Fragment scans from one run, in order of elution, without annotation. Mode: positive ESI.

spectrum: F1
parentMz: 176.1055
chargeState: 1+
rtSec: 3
masses: [176.1056,161.0841,147.0825,136.0844,135.0792,134.0730,120.0573,108.0685,95.0609,94.0530,88.0228,87.0454,83.0616,82.0531]
heights: [959,93,81,108,999,396,78,196,224,205,81,64,80,647]

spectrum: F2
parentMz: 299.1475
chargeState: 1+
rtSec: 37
masses: [299.1515,191.0248,181.0515,173.0138,169.0495,167.0726,151.0392,139.0406,137.0614,109.0662,99.0451,87.0455,85.0289,83.0504]
heights: [999,55,94,59,668,121,265,81,84,80,60,163,211,103]

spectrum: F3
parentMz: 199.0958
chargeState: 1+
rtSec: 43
masses: [199.0946,181.0858,163.0753,155.0702,154.0883,153.0911,139.0754,135.0805,111.0808,109.0651,99.0445,97.0653,95.0496,93.0703]
heights: [999,798,414,286,516,295,673,585,403,350,780,328,539,368]

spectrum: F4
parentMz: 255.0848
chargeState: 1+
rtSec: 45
masses: [255.0882,233.0699,215.0587,203.0622,187.0085,186.0104,185.0515,169.0497,125.0614,99.0455,97.0663,95.0507,84.9611,81.0713]
heights: [999,471,785,323,226,240,175,189,176,223,156,227,279,160]

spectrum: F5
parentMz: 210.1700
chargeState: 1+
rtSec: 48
masses: [205.0384,193.0853,193.0135,187.0279,181.0855,168.0737,167.0703,151.0751,149.0598,137.0598,123.0443,109.0651,105.0338]
heights: [93,56,87,206,53,87,999,40,125,50,58,47,51]

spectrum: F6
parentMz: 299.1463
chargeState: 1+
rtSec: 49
masses: [273.0697,255.0573,205.0413,187.0283,167.0730,164.0729,151.0410,139.0405,119.0620,116.0719,102.1281,99.0451,95.0505,87.0455]
heights: [349,164,385,829,334,999,277,316,344,158,500,237,242,409]

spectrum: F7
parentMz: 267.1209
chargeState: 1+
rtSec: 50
masses: [251.0918,245.0126,244.8896,244.0076,209.0784,167.0724,137.0612,136.0638,109.0666,107.0870,102.1293,99.0454,95.0506,85.0295]
heights: [199,317,262,118,999,277,129,369,264,121,960,133,263,121]

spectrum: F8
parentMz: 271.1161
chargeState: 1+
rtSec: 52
masses: [253.1080,239.0934,227.1786,215.0602,201.0462,167.0718,149.0605,134.0618,119.0620,99.0456,95.0506,87.0455,84.9610,81.0709]
heights: [205,435,587,424,478,205,295,686,999,214,392,411,394,205]

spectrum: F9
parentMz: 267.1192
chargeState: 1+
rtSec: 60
masses: [233.0471,215.0365,209.0817,180.9921,180.0934,171.0857,170.0663,162.9836,143.1067,125.0979,107.0872,99.0455,97.1029,95.0507]
heights: [217,720,118,266,150,314,485,237,999,577,204,129,144,175]

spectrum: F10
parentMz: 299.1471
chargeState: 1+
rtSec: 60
masses: [299.1458,281.1412,251.1302,241.1086,217.0781,205.0409,199.0656,187.0306,175.0300,139.0408,133.0876,107.0867,89.0612,87.0453]
heights: [999,96,26,66,67,65,38,67,24,45,23,23,44,21]

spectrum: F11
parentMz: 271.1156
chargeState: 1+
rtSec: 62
masses: [253.1093,213.0948,181.0513,171.0869,147.0462,123.0817,121.0659,114.0929,109.0663,99.0457,97.0298,95.0507,87.0454,85.0297]
heights: [605,617,670,607,999,365,373,886,756,783,697,795,365,807]

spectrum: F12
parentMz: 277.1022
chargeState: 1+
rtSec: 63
masses: [273.0313,259.1153,179.1087,165.0930,149.0237,139.0765,114.0928,99.0454,97.0662,97.0299,95.0504,85.0662,85.0294,83.0502]
heights: [63,999,86,76,406,60,92,65,81,228,87,59,99,58]

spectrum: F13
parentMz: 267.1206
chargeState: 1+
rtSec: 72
masses: [249.1140,245.0125,209.0785,208.0993,207.1018,125.0609,123.0821,109.0665,99.0456,97.0658,95.0869,95.0504,93.0712,81.0712]
heights: [323,999,993,508,415,268,773,598,782,477,658,562,261,578]

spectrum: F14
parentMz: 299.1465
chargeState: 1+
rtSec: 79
masses: [299.1462,281.1409,281.1081,229.1587,219.1248,198.1496,183.1041,123.0816,109.0662,102.0926,99.0454,95.0868,95.0504,87.0455]
heights: [999,82,18,37,16,63,20,19,34,18,33,20,20,75]

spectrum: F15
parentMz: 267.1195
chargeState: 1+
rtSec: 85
masses: [251.1307,246.0176,245.0106,227.0035,209.0787,207.1031,199.0315,191.0731,167.0720,139.0408,123.0455,109.0663,99.0456,81.0713]
heights: [125,112,999,124,316,112,117,124,126,125,124,139,199,117]

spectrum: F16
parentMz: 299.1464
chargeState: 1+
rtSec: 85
masses: [299.1461,282.1426,281.1411,281.1075,251.1250,229.1588,225.1136,139.0407,133.0868,130.1608,116.0723,109.0656,99.0456,95.0506]
heights: [999,20,121,19,65,36,38,37,21,34,44,26,49,59]

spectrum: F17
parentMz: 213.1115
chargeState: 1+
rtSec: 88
masses: [213.1104,195.1015,177.0910,169.0859,153.0910,151.0753,149.0961,135.0806,123.0807,111.0807,109.0652,107.0859,95.0497,93.0704]
heights: [551,938,375,999,711,679,383,302,320,272,482,571,327,305]

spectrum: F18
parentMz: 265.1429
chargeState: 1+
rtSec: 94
masses: [247.1328,203.1064,201.1275,187.1117,175.1143,175.0753,165.0933,161.0961,159.0805,147.0824,135.0805,119.0872,109.0651,105.0714]
heights: [797,657,587,608,586,999,533,646,524,485,904,575,501,467]

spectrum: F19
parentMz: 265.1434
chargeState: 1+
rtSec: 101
masses: [247.1332,209.1205,203.1096,193.0886,187.1118,175.0754,161.0981,147.0806,135.0804,121.0652,119.0859,109.0652,99.0445,95.0496]
heights: [999,764,682,955,820,755,699,681,892,907,855,913,918,858]

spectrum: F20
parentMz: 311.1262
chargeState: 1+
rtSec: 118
masses: [275.1061,269.1170,257.0959,254.0891,253.0858,251.1071,225.0910,212.0787,211.0754]
heights: [83,43,49,44,202,81,135,170,999]

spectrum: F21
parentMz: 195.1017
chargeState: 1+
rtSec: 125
masses: [195.1042,179.1065,177.0909,151.0392,149.0961,137.0961,137.0600,135.0806,131.0874,109.0652,107.0859,99.0445,95.0496,93.0704]
heights: [761,310,380,357,396,604,396,999,282,430,428,301,367,348]

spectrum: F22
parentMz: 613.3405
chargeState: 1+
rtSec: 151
masses: [613.3403,435.1647,418.1580,417.1541,263.0913,251.0907,235.0963,233.0806,221.0807,181.0494,167.0702,151.0391,137.0602,107.0494]
heights: [999,13,22,116,24,19,36,73,14,323,162,19,18,14]

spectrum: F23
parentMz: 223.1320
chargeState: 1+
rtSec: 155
masses: [223.1305,207.1378,205.1254,165.0908,161.0959,149.0960,137.0960,123.0806,121.1028,119.0857,109.0650,107.0858,99.0444,95.0495]
heights: [999,362,159,176,198,220,170,356,198,223,216,189,362,181]

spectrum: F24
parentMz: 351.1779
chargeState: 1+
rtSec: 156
masses: [333.1725,293.1778,293.1412,137.0961,135.0805,133.1030,125.0963,123.0807,109.0652,107.0860,99.0445,95.0859,95.0497,93.0705]
heights: [517,564,607,561,581,781,807,901,720,650,999,526,654,626]

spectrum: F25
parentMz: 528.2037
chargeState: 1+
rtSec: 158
masses: [343.1021,325.0916,199.0601,182.0529,181.0495]
heights: [61,78,88,116,999]

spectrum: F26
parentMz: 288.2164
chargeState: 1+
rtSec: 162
masses: [253.1432,235.1327,225.1520,207.1412,167.1066,149.0983,137.0961,123.0805,111.0808,109.0651,107.0872,99.0445,97.0654,95.0860]
heights: [774,657,776,818,705,793,645,780,709,858,736,999,707,694]

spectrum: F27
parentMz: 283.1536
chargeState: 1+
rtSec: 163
masses: [283.1517,265.1428,183.1015,165.0910,137.0960,135.0805,125.0598,123.0806,111.0807,109.0651,99.0445,97.0652,95.0860,93.0703]
heights: [518,114,200,186,115,111,152,138,116,112,999,169,127,109]

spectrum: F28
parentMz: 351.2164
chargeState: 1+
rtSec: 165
masses: [351.2204,335.1874,333.2114,293.1789,195.1014,183.1017,165.0910,153.0909,135.0806,125.0962,123.0806,109.0664,99.0445,95.0860]
heights: [999,122,134,129,120,111,134,118,117,127,148,144,232,115]

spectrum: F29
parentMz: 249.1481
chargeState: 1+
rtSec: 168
masses: [249.1514,231.1376,191.1062,189.1303,163.1117,159.0805,149.0962,145.1032,133.1014,131.0874,109.0652,107.0859,99.0445,93.0704]
heights: [999,302,355,298,217,245,247,262,221,254,252,260,300,249]

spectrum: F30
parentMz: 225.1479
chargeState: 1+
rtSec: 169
masses: [225.1465,207.1380,167.1067,149.0982,137.0961,133.1013,125.0978,123.0807,121.1014,109.1015,109.0651,107.0859,99.0445,95.0861]
heights: [807,999,338,307,343,211,204,320,231,292,200,255,424,195]

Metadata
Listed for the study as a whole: Homo sapiens, environmental samples
Acquired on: Orbitrap (Q-Exactive)
Preparation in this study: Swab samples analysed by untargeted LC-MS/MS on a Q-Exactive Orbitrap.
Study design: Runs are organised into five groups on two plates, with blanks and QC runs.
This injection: material: swab
